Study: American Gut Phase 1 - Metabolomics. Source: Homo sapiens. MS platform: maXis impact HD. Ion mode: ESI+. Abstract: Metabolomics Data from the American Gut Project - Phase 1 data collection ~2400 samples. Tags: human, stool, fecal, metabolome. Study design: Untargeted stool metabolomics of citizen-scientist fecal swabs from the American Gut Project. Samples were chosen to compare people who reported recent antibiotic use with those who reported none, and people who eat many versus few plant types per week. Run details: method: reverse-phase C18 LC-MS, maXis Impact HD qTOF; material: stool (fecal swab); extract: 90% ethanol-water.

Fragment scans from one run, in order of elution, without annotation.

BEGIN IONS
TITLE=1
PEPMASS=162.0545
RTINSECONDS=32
84.9568 85
89.0353 56
97.0455 40
101.0449 70
116.0418 103
133.0239 87
134.0581 194
142.0220 77
152.0466 56
153.0424 45
162.0562 999
END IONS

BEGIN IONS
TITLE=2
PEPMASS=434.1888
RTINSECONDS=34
126.9687 45
127.0878 97
169.0966 94
182.0667 45
201.0690 158
235.0537 47
254.1698 64
289.1677 45
291.1847 43
301.1736 56
303.0453 70
304.0664 50
307.1359 45
316.1840 68
321.0564 43
337.0349 56
347.1689 87
360.0424 45
363.2512 45
402.0966 61
432.2753 56
434.1895 999
END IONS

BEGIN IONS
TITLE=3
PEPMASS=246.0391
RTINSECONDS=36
86.0641 59
87.0403 74
98.0967 95
102.0599 62
115.0904 95
124.0874 116
128.1008 110
132.0652 62
139.0340 71
140.0197 92
146.0126 74
158.0933 92
172.9238 92
182.9921 68
184.1016 68
201.1308 80
203.0403 80
204.0888 83
221.0001 113
228.1338 83
239.9880 74
246.0378 999
END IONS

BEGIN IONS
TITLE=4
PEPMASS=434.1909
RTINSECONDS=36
78.9303 59
112.1064 30
126.0580 29
131.9945 31
159.0596 44
165.9878 29
169.1001 54
202.0792 40
222.1466 28
255.1059 31
272.1441 38
290.1941 28
305.1584 28
346.0662 29
347.1639 32
375.1563 44
390.0508 28
392.1801 44
393.1780 54
394.4522 31
415.0930 28
434.1877 999
END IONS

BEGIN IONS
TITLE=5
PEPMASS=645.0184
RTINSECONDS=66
132.9868 478
195.1244 456
219.0609 456
219.9443 999
257.0907 651
358.7981 630
375.0013 521
391.8282 412
397.0119 521
402.9259 434
434.0425 760
434.9232 977
468.0817 434
482.0956 434
486.9324 434
554.4320 847
568.8263 673
569.5305 673
589.9501 543
600.2051 738
635.4395 434
645.0182 890
END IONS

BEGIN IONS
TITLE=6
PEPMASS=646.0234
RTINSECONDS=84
234.0241 107
266.0841 75
367.2410 67
381.0463 86
384.7936 64
388.8357 54
403.9695 88
468.9929 48
500.9007 54
530.9866 48
539.7718 54
575.1132 43
602.7727 54
622.0477 91
644.0104 999
END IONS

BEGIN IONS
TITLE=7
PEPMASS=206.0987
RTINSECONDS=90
81.0329 59
119.0656 31
122.0654 54
130.0644 37
131.0758 51
143.9596 49
144.0825 49
146.0587 213
146.9924 30
147.0653 108
155.0600 52
159.1144 59
162.0638 47
170.0634 63
170.0876 68
177.9959 61
178.1216 40
188.0333 59
188.0714 999
190.0727 30
END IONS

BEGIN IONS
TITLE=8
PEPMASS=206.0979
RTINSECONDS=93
118.0661 185
120.9889 70
132.0822 63
143.0726 162
144.0783 307
146.0604 489
147.0571 108
159.0952 56
160.0889 45
161.0782 77
169.0212 74
170.0571 52
170.9564 52
179.0180 52
188.0705 999
189.0741 115
END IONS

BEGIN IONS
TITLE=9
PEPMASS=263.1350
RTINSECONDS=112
175.1304 20
246.1650 21
261.1304 999
263.1366 338
END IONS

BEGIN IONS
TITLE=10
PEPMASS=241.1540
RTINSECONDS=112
89.0595 999
90.0629 482
108.0690 45
130.0838 77
133.0858 473
134.0899 758
135.0896 104
140.1138 54
151.0983 81
152.0981 53
173.0416 54
175.0835 81
177.1112 169
178.1142 267
179.1190 56
217.1071 44
219.0618 84
223.0938 44
224.0819 63
235.9751 57
239.1483 172
241.1548 225
END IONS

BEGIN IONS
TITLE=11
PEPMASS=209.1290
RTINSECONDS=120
109.0623 56
111.0745 51
140.9626 58
149.1072 51
166.1176 62
168.9217 65
172.1141 78
184.9683 47
185.1277 60
190.0282 56
196.0546 78
209.1278 999
END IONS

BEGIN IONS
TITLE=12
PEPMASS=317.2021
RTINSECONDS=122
81.0690 97
84.9575 88
87.0424 999
89.0535 100
99.0903 76
111.0402 85
142.0844 91
147.0468 91
154.1205 79
173.0734 97
175.0966 340
176.0972 88
216.1532 176
235.0865 103
235.1397 91
243.0618 94
264.1453 97
281.1598 128
284.1226 82
295.0524 82
315.1931 140
317.2001 128
END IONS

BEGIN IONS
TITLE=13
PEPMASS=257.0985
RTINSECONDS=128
131.0011 71
139.0892 86
174.0831 83
195.0951 106
213.0513 51
213.1144 126
229.0463 46
232.9352 71
239.1524 80
257.1000 999
END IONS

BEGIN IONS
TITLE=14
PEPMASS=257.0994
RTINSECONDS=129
88.0371 50
112.0742 50
122.0681 42
126.0600 57
161.0491 48
177.0551 52
178.0846 42
196.1105 65
197.1206 36
207.0621 57
209.0872 40
219.0993 40
223.0146 75
227.0200 54
238.1182 59
239.1485 52
240.1615 71
241.0743 79
249.1604 36
251.0206 38
255.1187 44
257.0992 999
END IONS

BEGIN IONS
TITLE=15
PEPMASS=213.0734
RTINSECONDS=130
88.9508 65
95.0853 71
110.0970 98
121.1015 68
125.9845 71
141.0731 68
143.9965 114
162.0048 108
167.0709 89
170.0986 98
176.0677 89
181.0713 86
190.0400 89
195.1140 49
195.1397 55
200.1937 145
213.0734 999
END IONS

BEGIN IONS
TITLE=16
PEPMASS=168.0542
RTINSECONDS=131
79.0531 32
84.9579 53
100.9930 73
105.0356 22
111.0462 18
125.9592 18
126.0447 84
133.0176 67
139.0539 139
143.9925 24
146.0392 30
147.0468 36
148.0553 135
149.0309 19
149.0657 40
150.8083 24
151.0242 19
151.0937 23
163.0199 19
168.0550 999
END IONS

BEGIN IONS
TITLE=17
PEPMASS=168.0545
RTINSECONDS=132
79.0567 26
84.9574 111
104.0304 26
111.0723 26
119.0024 21
125.9841 41
126.0418 147
132.9767 54
133.0233 31
135.0518 100
139.0105 37
139.0526 293
145.0134 23
146.0432 33
148.0568 146
155.0513 51
162.0060 31
163.0245 19
168.0550 999
END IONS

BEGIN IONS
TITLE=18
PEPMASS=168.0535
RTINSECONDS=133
79.0522 40
84.9579 243
86.9555 42
89.0604 70
111.0359 53
116.9642 68
122.0425 45
125.9853 40
126.0443 280
133.0884 53
134.0373 49
144.9661 80
150.0617 57
158.0758 68
163.0113 30
168.0534 999
END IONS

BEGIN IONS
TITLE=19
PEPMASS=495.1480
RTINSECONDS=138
101.0066 25
142.0564 21
142.9362 22
165.0730 35
179.1047 28
195.1039 19
215.0853 21
233.1180 46
239.0875 29
293.8306 21
295.1584 24
314.1568 23
317.0985 21
341.1656 23
375.1927 113
376.2052 33
380.1396 21
380.1650 24
417.1696 35
451.1712 33
457.0777 26
495.1479 999
END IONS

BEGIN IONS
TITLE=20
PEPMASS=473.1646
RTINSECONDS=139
116.0689 45
154.9970 44
233.1257 51
247.1074 51
271.0830 33
295.0459 33
313.1449 35
314.1718 37
325.1121 38
327.1088 43
349.1841 75
371.2333 107
373.2256 33
392.2446 54
393.2073 999
394.2144 208
412.4169 37
425.1986 54
426.8443 40
430.4374 44
444.1703 35
470.2241 44
END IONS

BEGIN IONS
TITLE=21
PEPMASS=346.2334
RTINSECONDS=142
89.0591 311
133.0854 333
134.0890 33
177.1118 163
178.1154 21
221.1378 43
239.1476 33
283.1745 31
327.2010 999
328.2043 248
329.2058 47
344.2281 71
END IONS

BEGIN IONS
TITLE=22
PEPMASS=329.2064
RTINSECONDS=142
87.0445 23
89.0594 968
90.0626 71
107.0704 33
131.0703 29
133.0852 999
134.0878 100
177.1120 405
178.1144 52
221.1373 66
239.1487 79
283.1740 63
284.1765 26
327.2008 977
329.2054 38
END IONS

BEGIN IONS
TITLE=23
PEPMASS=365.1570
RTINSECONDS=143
305.1575 102
363.1627 999
365.1610 96
END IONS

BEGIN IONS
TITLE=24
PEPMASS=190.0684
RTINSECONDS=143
84.9600 26
117.0356 28
122.0413 45
126.0397 35
126.9722 39
127.9721 28
129.0896 47
132.9678 27
139.0521 207
150.9520 23
152.0558 20
152.9861 23
161.0650 275
163.0258 46
168.0517 65
176.9868 26
177.0435 45
181.0331 22
190.0664 999
END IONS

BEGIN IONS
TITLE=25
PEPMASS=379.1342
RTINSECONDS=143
140.0822 37
163.0288 50
179.1158 30
189.0482 35
195.0629 27
221.0697 36
225.0609 33
228.1264 28
251.0784 40
277.1003 87
303.8040 33
304.1403 29
308.8217 36
319.1385 220
320.1036 31
320.1510 33
322.1354 66
335.1578 31
357.9951 31
377.1404 999
377.2265 33
379.1329 963
END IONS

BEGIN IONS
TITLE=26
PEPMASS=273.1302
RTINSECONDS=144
120.0819 75
130.0969 144
131.0001 58
132.0692 98
144.0889 83
150.0865 112
162.1326 66
195.0941 72
213.8702 72
214.9933 72
220.0308 63
226.0987 55
240.0139 98
245.0554 60
263.1545 58
264.1086 118
273.1289 999
END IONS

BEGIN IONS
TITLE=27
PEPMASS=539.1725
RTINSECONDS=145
86.0960 49
130.8864 55
133.0855 40
142.9371 46
185.0442 43
201.0943 44
214.9959 64
228.1056 55
252.0744 41
284.1213 40
308.9911 44
377.1089 65
379.0396 56
392.2037 40
419.1797 49
419.2238 307
437.2314 56
438.2407 61
439.2339 112
537.1146 53
537.2053 58
539.1794 999
END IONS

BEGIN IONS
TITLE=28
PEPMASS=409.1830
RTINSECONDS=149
172.1100 10
207.0548 19
233.1851 10
251.0816 21
307.1173 12
319.1357 15
349.1796 20
407.1883 451
409.1826 999
END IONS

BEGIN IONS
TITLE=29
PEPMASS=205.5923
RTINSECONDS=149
84.9612 57
86.0988 35
89.0405 34
100.9958 36
113.0291 34
126.0437 59
135.0465 31
137.0144 30
139.0514 157
145.0166 205
148.0547 84
161.0650 710
163.0259 317
164.0329 59
180.0051 34
181.0379 96
182.0747 33
183.0778 999
184.0771 95
186.0884 28
189.0411 133
199.0498 32
END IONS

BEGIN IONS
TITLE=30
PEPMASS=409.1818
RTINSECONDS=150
349.1825 100
350.1902 23
407.1900 999
409.1831 891
END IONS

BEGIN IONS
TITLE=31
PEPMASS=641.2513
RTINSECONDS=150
89.0587 168
133.0853 243
156.0121 94
177.1115 81
221.1388 44
265.1641 35
271.0332 156
371.2269 999
372.2306 134
END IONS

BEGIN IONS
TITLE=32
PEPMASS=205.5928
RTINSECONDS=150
108.0453 50
126.0438 83
135.0489 33
139.0514 207
143.0009 57
145.0158 43
148.0606 122
150.0498 37
152.0587 110
161.0637 554
162.0692 36
163.0281 185
166.0455 32
176.0942 46
181.0376 86
183.0780 999
184.0831 39
185.0121 39
185.9901 47
189.0447 198
194.1871 39
200.8576 30
END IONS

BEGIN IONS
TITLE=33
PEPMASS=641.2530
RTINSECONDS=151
87.0407 21
89.0592 239
133.0846 222
134.0908 27
156.0114 123
157.0114 21
177.1122 128
178.1154 24
271.0309 146
283.1718 37
307.0791 22
327.2061 41
371.2264 999
372.2263 119
373.2256 36
END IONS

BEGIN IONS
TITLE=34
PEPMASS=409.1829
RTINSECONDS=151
349.1822 125
350.1924 26
407.1884 999
409.1865 136
END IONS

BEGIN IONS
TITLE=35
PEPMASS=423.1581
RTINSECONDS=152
91.0617 41
156.0157 31
163.0244 30
181.0391 30
189.0440 59
207.0553 50
233.0674 69
244.1280 32
251.0850 42
259.1108 31
277.1056 61
299.1009 39
321.1205 42
333.0220 33
334.1302 36
355.2414 30
363.1696 47
364.1628 36
365.1522 86
394.0477 42
421.1677 470
423.1587 999
END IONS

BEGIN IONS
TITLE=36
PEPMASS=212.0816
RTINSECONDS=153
89.0559 61
94.0507 106
138.0393 91
139.0516 79
145.0168 91
146.0392 64
147.0389 97
148.0602 88
151.0736 79
153.1442 61
160.0510 70
161.0669 455
181.0404 73
183.0770 364
192.9926 79
195.1245 140
208.0305 103
209.0754 91
212.0790 999
END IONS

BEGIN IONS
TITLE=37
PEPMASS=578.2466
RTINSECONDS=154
121.0780 28
134.0910 30
192.0661 28
198.0730 26
207.0554 26
251.0807 45
278.1035 26
283.1549 27
298.8800 26
324.1630 26
335.0828 32
357.0892 35
404.4366 35
405.7148 38
409.1817 56
439.0885 29
481.1783 41
481.2635 999
482.2674 135
497.2391 39
533.9868 28
576.7015 33
END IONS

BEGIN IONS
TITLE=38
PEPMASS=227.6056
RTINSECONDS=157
89.0578 35
126.0428 80
139.0522 224
145.0197 179
148.0586 105
152.0597 72
161.0644 464
163.0274 219
174.0733 82
180.1055 50
181.0379 253
183.0768 525
189.0433 148
190.0431 36
196.0863 49
205.0905 999
207.0550 547
225.0645 69
END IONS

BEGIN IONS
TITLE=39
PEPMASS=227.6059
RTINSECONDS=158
89.0621 37
109.0494 26
124.9900 45
126.0436 86
139.0519 178
145.0173 102
147.0485 35
148.0577 81
161.0644 350
163.0282 147
181.0390 150
183.0783 536
184.0807 36
189.0443 185
195.0587 27
196.0899 35
204.9773 32
205.0918 999
206.0950 39
207.0535 354
207.0839 39
209.1249 31
END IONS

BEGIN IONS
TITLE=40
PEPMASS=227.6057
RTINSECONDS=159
107.0902 53
117.0974 58
119.0835 80
121.1002 253
122.1057 108
139.0510 143
148.9964 45
161.0660 686
163.0289 96
163.1127 66
181.0375 139
181.1199 157
183.0784 339
189.0438 109
191.1065 165
196.0857 62
198.1137 48
205.0915 999
207.0536 209
208.0523 56
209.1151 82
225.0606 103
END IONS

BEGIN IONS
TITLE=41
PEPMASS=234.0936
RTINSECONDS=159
139.0495 156
151.0305 41
152.0612 99
153.0610 73
160.9965 43
161.0623 128
163.0279 53
165.0253 38
173.1074 56
174.0739 66
178.9984 78
183.0786 109
189.0481 41
190.9589 38
193.0705 46
201.0625 41
205.0236 60
205.0889 108
207.0531 157
217.1078 41
221.0678 46
234.0944 999
END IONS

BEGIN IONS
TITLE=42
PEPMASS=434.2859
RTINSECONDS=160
89.0593 353
133.0855 332
177.1111 166
221.1363 67
265.1693 22
371.2277 32
415.2542 999
416.2586 234
417.2600 66
432.2811 309
END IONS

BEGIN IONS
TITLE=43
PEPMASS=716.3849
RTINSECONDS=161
89.0571 382
133.0852 229
135.0184 123
153.0298 121
177.1104 229
303.1172 107
321.1293 70
351.1204 70
368.1127 76
395.1479 88
437.2386 78
444.1044 72
479.2205 105
487.2217 72
499.1482 76
511.0036 98
525.2898 68
600.6472 88
699.3571 999
700.2828 78
700.3582 308
713.3357 70
END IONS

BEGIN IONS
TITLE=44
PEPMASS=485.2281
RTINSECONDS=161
158.9979 75
163.0909 67
171.9325 71
180.1038 315
182.1140 77
222.1069 82
257.1643 82
296.1666 120
349.3116 69
350.1971 148
360.0868 81
361.1204 82
363.2051 165
364.2087 69
423.2274 999
424.2355 159
439.2238 184
467.2225 230
468.2110 150
482.2696 737
483.2667 690
485.2259 236
END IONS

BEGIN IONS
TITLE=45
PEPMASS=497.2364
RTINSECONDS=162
146.1627 11
177.1097 10
191.0223 9
194.0538 10
231.0930 10
249.1209 18
251.0761 16
253.1428 25
265.0966 21
279.1476 10
308.9565 9
324.1812 13
340.1514 10
363.1583 14
384.1895 11
407.1801 13
451.2145 19
464.7136 10
486.7449 12
495.2401 460
495.3122 10
497.2346 999
END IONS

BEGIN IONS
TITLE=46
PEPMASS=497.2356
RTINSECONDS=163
89.0599 10
107.9284 9
121.0638 10
165.0714 11
207.0522 13
249.0817 11
249.1091 10
265.1032 10
275.1095 16
285.0882 10
375.7117 12
407.1872 16
427.8331 9
442.1353 9
451.2105 9
477.2440 9
495.1560 17
495.2403 436
497.2358 999
END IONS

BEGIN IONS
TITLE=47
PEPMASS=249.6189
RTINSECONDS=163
89.0593 123
126.0447 47
139.0519 87
145.0174 163
148.0574 45
152.0625 49
161.0651 475
163.0269 223
174.0746 91
183.0783 285
189.0445 292
196.0873 67
205.0905 504
207.0533 572
218.0974 75
225.0652 58
227.1041 999
233.0701 294
END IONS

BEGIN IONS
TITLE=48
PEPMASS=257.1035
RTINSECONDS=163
89.0589 103
108.0695 79
127.9979 80
130.9574 56
138.0314 191
139.0318 92
147.0396 262
160.0437 190
160.9885 75
178.9996 129
182.0568 154
204.0751 235
205.0162 145
218.0975 61
223.0241 67
226.0809 90
231.0363 66
235.0877 291
239.0765 58
239.1604 90
249.0413 170
257.1036 999
END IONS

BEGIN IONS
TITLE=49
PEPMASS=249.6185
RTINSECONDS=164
126.0444 43
139.0535 99
145.0167 139
148.0580 34
161.0648 337
163.0272 148
174.0764 67
181.0377 95
182.0719 41
183.0795 229
189.0444 140
196.0865 37
205.0910 296
207.0550 462
218.0968 32
225.0665 63
227.1047 999
228.1042 62
233.0699 277
END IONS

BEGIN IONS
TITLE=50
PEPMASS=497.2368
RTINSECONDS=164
437.2348 75
438.2389 21
495.2413 999
497.2370 623
END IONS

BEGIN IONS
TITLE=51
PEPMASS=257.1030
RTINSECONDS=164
89.0586 123
133.0191 98
137.0372 98
139.0279 113
139.0502 104
146.0396 187
147.0380 696
148.0377 101
160.0434 181
161.0573 221
174.0751 123
181.0742 181
182.0568 306
183.0785 193
197.1024 98
205.0143 294
205.0941 175
207.0145 230
218.0965 98
235.0887 389
249.0396 120
257.1019 999
END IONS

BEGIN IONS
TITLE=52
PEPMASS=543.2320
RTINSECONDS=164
133.0893 54
145.0180 42
164.0280 38
207.0552 191
233.0715 127
251.0784 220
277.0935 153
283.8178 36
295.1129 43
304.1399 36
321.1219 58
365.1495 70
418.1855 41
440.0610 36
453.2096 61
459.2779 44
484.3007 39
497.2299 999
498.2311 295
499.2295 135
528.1924 48
541.2878 60
END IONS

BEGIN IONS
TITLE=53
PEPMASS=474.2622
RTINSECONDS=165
87.0435 33
89.0592 365
103.0384 28
133.0856 387
177.1119 180
221.1383 61
265.1637 30
371.2287 26
415.2556 31
459.2805 999
460.2834 126
END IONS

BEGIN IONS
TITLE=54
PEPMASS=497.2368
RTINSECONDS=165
437.2368 117
438.2368 27
495.2409 999
497.2386 146
END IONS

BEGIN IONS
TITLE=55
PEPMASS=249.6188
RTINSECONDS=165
89.0641 59
126.0449 99
137.0129 88
139.0201 46
139.0519 276
139.1532 66
145.0171 136
157.0793 53
160.0577 55
161.0646 646
163.0284 383
180.0409 72
183.0767 365
189.0423 161
205.0909 563
206.1060 52
207.0535 405
225.0625 65
227.1059 999
227.1484 57
233.0665 316
234.0800 59
END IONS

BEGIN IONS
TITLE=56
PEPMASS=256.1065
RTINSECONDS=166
95.0876 70
131.0844 51
146.0449 44
152.0594 59
155.0451 114
159.0819 65
160.0475 130
161.0670 113
164.0760 62
168.0538 67
181.0389 65
181.0892 51
183.0734 140
184.9870 46
196.0883 68
197.0769 49
205.0883 43
212.0836 49
225.0899 51
227.1031 170
239.1655 48
256.1068 999
END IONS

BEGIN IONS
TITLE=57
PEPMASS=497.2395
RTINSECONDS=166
437.2365 107
438.2391 29
495.2420 999
497.2403 85
END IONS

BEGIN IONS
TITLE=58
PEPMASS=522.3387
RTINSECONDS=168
87.0436 33
89.0592 492
90.0623 22
131.0700 25
133.0855 520
134.0895 36
177.1120 229
221.1377 73
265.1650 43
271.1306 22
309.1912 31
353.2163 21
415.2542 25
459.2799 33
503.3065 999
504.3093 228
505.3115 54
520.3329 927
522.3395 54
END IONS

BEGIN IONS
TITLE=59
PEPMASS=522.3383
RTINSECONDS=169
87.0435 45
89.0591 563
90.0623 26
131.0699 23
133.0855 567
134.0889 33
177.1118 250
221.1384 82
265.1648 48
271.1311 31
309.1908 35
353.2162 24
415.2535 24
459.2809 31
503.3064 999
504.3098 229
505.3117 60
520.3330 953
522.3378 53
END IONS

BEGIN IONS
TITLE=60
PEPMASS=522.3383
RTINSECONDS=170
87.0436 36
89.0592 508
90.0624 22
131.0699 25
133.0856 533
134.0889 32
177.1120 236
178.1158 21
221.1382 67
265.1652 39
309.1907 30
353.2159 22
459.2784 29
503.3065 999
504.3094 221
505.3114 53
520.3330 933
522.3380 51
END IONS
